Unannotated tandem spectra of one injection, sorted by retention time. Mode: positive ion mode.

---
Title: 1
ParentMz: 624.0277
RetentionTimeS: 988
peak_list:
  331.9514: 457
  351.9618: 302
  352.9365: 206
  393.9678: 297
  413.9776: 203
  455.9864: 559
  475.9904: 241
  477.9870: 668
  540.0048: 1232
  541.0072: 304
  558.0141: 716
  622.0283: 9999
  624.0331: 363

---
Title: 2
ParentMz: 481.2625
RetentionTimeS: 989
peak_list:
  105.0707: 1068
  109.1003: 1157
  134.9599: 1142
  200.1125: 964
  209.0884: 964
  221.1929: 964
  248.8136: 964
  248.8940: 979
  347.1988: 1365
  419.2444: 1009
  439.2585: 1039
  461.8171: 1023
  471.1679: 1187
  481.2605: 9999

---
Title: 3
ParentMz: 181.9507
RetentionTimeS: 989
peak_list:
  96.9707: 1177
  97.9678: 9999
  98.9653: 1016
  100.0762: 775
  105.0350: 788
  111.9697: 829
  113.9616: 2486
  118.9399: 1350
  126.9725: 1150
  128.9354: 856
  132.9125: 1136
  142.9596: 829
  153.0639: 856
  164.0404: 842

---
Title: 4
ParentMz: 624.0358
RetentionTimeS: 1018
peak_list:
  289.9390: 285
  393.9704: 394
  413.9755: 251
  455.9882: 382
  475.9906: 621
  476.9964: 205
  477.9900: 807
  540.0067: 1556
  541.0063: 201
  558.0135: 726
  622.0295: 9999

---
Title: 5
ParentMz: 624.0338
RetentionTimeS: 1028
peak_list:
  125.9898: 251
  329.9574: 203
  331.9512: 223
  393.9714: 522
  413.9756: 249
  415.9707: 269
  455.9913: 363
  475.9938: 551
  477.9877: 575
  540.0049: 1377
  558.0171: 843
  622.0287: 9999
  624.0296: 365

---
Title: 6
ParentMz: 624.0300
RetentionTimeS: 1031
peak_list:
  331.9545: 338
  349.9586: 213
  393.9701: 311
  413.9770: 270
  416.9547: 219
  455.9884: 524
  475.9924: 468
  477.9865: 449
  540.0057: 1307
  541.0037: 366
  558.0138: 435
  622.0281: 9999
  622.1046: 376
  624.0347: 242

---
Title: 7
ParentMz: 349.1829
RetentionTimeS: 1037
peak_list:
  163.9870: 1277
  164.0863: 1349
  166.0989: 1258
  174.1356: 1097
  193.1389: 1079
  202.0350: 1115
  205.0211: 1385
  234.9493: 1079
  237.0291: 1151
  274.9122: 1258
  276.9363: 1097
  283.1166: 1079
  336.8653: 1097
  349.1830: 9999

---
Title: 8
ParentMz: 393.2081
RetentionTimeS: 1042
peak_list:
  101.0750: 968
  149.0197: 1478
  231.9246: 1196
  258.0280: 981
  285.0922: 1424
  307.1390: 1250
  309.1470: 1586
  311.0707: 1424
  312.1709: 1022
  327.1550: 1236
  331.3353: 1142
  347.1938: 2231
  391.2485: 1183
  393.2080: 9999

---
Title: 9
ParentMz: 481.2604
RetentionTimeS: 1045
peak_list:
  120.0814: 372
  172.0954: 1090
  183.1145: 389
  211.0648: 372
  226.1008: 389
  229.0425: 465
  254.0985: 788
  276.0041: 416
  292.1920: 416
  374.2291: 383
  385.4286: 433
  390.2122: 383
  478.5837: 548
  481.2600: 9999

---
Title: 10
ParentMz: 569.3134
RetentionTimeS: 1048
peak_list:
  110.0721: 893
  112.1149: 1001
  131.0695: 772
  172.0979: 868
  284.1343: 748
  348.8676: 796
  379.1094: 760
  397.4590: 893
  402.4400: 760
  418.6628: 844
  457.8913: 784
  469.2972: 868
  523.2624: 989
  569.3165: 9999

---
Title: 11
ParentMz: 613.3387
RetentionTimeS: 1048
peak_list:
  146.0703: 929
  331.2231: 837
  341.2281: 864
  344.7807: 903
  370.8682: 785
  371.8412: 837
  375.9346: 929
  401.1212: 785
  450.5496: 825
  468.1353: 798
  496.3445: 837
  504.8971: 812
  532.1759: 864
  613.3392: 9999

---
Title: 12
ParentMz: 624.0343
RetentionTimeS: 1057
peak_list:
  125.9901: 441
  289.9464: 335
  290.9242: 386
  331.9566: 296
  393.9682: 455
  415.9742: 236
  455.9855: 596
  475.9939: 530
  477.9893: 469
  540.0051: 1559
  541.0109: 319
  558.0156: 450
  622.0291: 9999
  624.0308: 354

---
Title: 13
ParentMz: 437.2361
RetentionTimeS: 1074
peak_list:
  150.1223: 1241
  189.0858: 1142
  199.8542: 1092
  215.0780: 1291
  228.0391: 1027
  240.0861: 1192
  253.0585: 1076
  253.7198: 1225
  268.1193: 1092
  299.1582: 1258
  302.2571: 1390
  310.9866: 1092
  399.7850: 1059
  437.2369: 9999

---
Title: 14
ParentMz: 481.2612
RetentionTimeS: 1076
peak_list:
  161.0653: 840
  161.1183: 754
  170.9425: 816
  173.0768: 791
  189.9917: 779
  197.8836: 742
  228.0872: 816
  254.0588: 742
  254.1011: 754
  282.0042: 803
  337.1868: 939
  419.2288: 791
  479.2500: 1026
  481.2644: 9999

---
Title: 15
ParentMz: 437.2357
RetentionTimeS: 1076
peak_list:
  143.0876: 1007
  154.9488: 878
  203.1330: 921
  215.0197: 892
  249.1370: 1022
  271.0895: 993
  281.0203: 935
  288.1460: 978
  321.9378: 950
  367.0047: 906
  392.7023: 935
  403.3462: 921
  435.2133: 906
  437.2366: 9999

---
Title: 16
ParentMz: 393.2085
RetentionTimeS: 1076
peak_list:
  166.9661: 1101
  172.0977: 1146
  179.0543: 1086
  190.0081: 1252
  218.0442: 995
  227.0616: 995
  245.1402: 995
  262.9594: 1131
  275.1861: 1011
  327.1913: 1041
  331.0969: 1207
  338.0487: 1071
  347.1874: 1191
  393.2100: 9999

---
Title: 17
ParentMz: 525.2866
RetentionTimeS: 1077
peak_list:
  110.0993: 1086
  158.0796: 1413
  172.0961: 1949
  219.8884: 908
  259.0254: 908
  269.0444: 967
  287.0368: 952
  291.0856: 878
  299.0997: 908
  310.1003: 937
  313.0054: 908
  327.2271: 937
  405.1045: 1161
  525.2863: 9999

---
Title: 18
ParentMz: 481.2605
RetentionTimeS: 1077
peak_list:
  49.9575: 854
  155.9723: 950
  172.0931: 1955
  173.1116: 840
  206.9927: 854
  223.0626: 881
  227.0076: 1033
  263.8981: 868
  271.0963: 950
  284.8184: 895
  369.7324: 923
  399.0099: 937
  425.1345: 909
  481.2636: 9999

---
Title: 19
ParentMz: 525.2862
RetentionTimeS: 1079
peak_list:
  101.0610: 1012
  172.0946: 1727
  176.0003: 877
  227.0643: 1039
  239.1545: 945
  245.0247: 1133
  252.9380: 1093
  254.0996: 1538
  326.9859: 945
  328.8000: 972
  386.9443: 1039
  403.1340: 877
  473.1850: 877
  525.2878: 9999

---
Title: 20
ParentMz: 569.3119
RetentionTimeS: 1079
peak_list:
  133.0661: 1199
  136.0776: 1291
  158.8852: 1199
  159.9745: 1291
  167.0044: 1181
  265.1781: 1199
  290.9836: 1199
  367.9149: 1291
  382.9117: 1162
  405.0241: 1236
  449.7397: 1587
  491.3218: 1365
  514.4420: 1181
  569.3143: 9999

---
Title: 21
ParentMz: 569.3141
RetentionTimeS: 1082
peak_list:
  135.0039: 916
  136.0035: 901
  172.0941: 1114
  173.0959: 901
  222.1254: 870
  250.0067: 1084
  278.9546: 886
  294.0674: 947
  315.1331: 962
  347.1435: 886
  436.9704: 931
  447.6600: 977
  455.5254: 1145
  569.3137: 9999

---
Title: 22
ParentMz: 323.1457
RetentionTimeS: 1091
peak_list:
  135.1149: 916
  149.0768: 862
  157.0641: 930
  163.0238: 1024
  169.0531: 903
  178.9798: 835
  219.0285: 822
  227.9859: 849
  251.1250: 2683
  253.8781: 862
  278.0187: 3208
  290.0244: 1631
  311.0006: 916
  323.1463: 9999

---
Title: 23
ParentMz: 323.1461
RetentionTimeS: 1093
peak_list:
  150.9832: 1214
  189.1185: 1304
  225.0829: 1232
  229.1570: 1285
  229.9987: 1214
  245.9935: 1571
  251.1241: 2018
  252.1327: 1821
  253.1280: 1196
  260.0061: 1750
  278.0228: 2250
  290.0237: 2749
  308.0355: 3088
  323.1500: 9999

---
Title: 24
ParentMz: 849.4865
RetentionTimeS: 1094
peak_list:
  164.9379: 626
  173.0174: 626
  189.0529: 780
  211.0412: 1047
  226.9387: 688
  299.2575: 9999
  300.2627: 2937
  301.2601: 760
  313.2762: 616
  357.1965: 832
  523.4771: 1067
  582.9344: 677
  641.2797: 647
  658.0345: 637

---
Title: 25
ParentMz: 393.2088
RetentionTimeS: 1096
peak_list:
  135.1149: 1084
  159.8139: 1222
  166.0555: 1188
  167.0766: 1102
  172.0958: 1136
  175.0420: 1136
  222.0663: 1136
  225.0503: 1136
  229.9463: 1273
  249.1056: 1256
  279.0146: 1273
  301.0385: 1205
  372.8543: 1411
  393.2116: 9999

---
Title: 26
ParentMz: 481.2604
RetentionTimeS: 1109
peak_list:
  119.8399: 731
  172.0950: 1409
  173.0804: 657
  175.9136: 699
  184.0738: 710
  184.8860: 667
  219.0581: 657
  291.2860: 667
  293.2060: 657
  293.9757: 699
  308.8521: 688
  389.8597: 699
  461.4450: 837
  481.2614: 9999

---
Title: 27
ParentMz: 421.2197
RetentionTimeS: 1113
peak_list:
  151.0883: 1506
  162.9958: 1194
  167.0097: 1213
  172.0948: 1586
  173.0462: 1213
  184.8864: 1898
  255.0927: 1116
  301.1223: 1116
  328.2311: 1213
  339.1496: 1213
  349.1938: 2015
  368.8004: 1116
  419.2368: 1252
  421.2198: 9999

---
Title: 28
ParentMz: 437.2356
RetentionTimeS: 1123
peak_list:
  52.0256: 948
  137.0953: 963
  146.1185: 963
  149.1350: 1052
  184.8905: 1096
  200.0341: 1171
  260.1464: 918
  263.2366: 918
  266.1926: 948
  322.1517: 963
  337.3035: 933
  381.3191: 963
  392.2494: 1037
  437.2350: 9999

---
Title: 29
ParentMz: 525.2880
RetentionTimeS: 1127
peak_list:
  159.9622: 700
  172.0975: 809
  177.1152: 700
  184.8890: 1280
  223.1398: 711
  257.2307: 809
  301.1281: 711
  319.1227: 722
  320.8544: 766
  418.8340: 689
  523.2745: 864
  523.3523: 1127
  523.4676: 886
  525.2881: 9999

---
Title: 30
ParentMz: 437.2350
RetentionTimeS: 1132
peak_list:
  121.1140: 947
  137.1069: 830
  138.0629: 986
  150.1368: 791
  199.0905: 869
  217.0824: 804
  223.0920: 830
  321.2461: 856
  357.2943: 1102
  373.2436: 882
  391.3207: 804
  435.2168: 986
  435.2949: 934
  437.2358: 9999

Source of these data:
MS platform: maXis
Study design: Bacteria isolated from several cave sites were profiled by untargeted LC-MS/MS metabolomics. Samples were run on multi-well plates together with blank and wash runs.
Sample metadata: run type: blank
Project: Cave Bacteria Metabolic Profiling
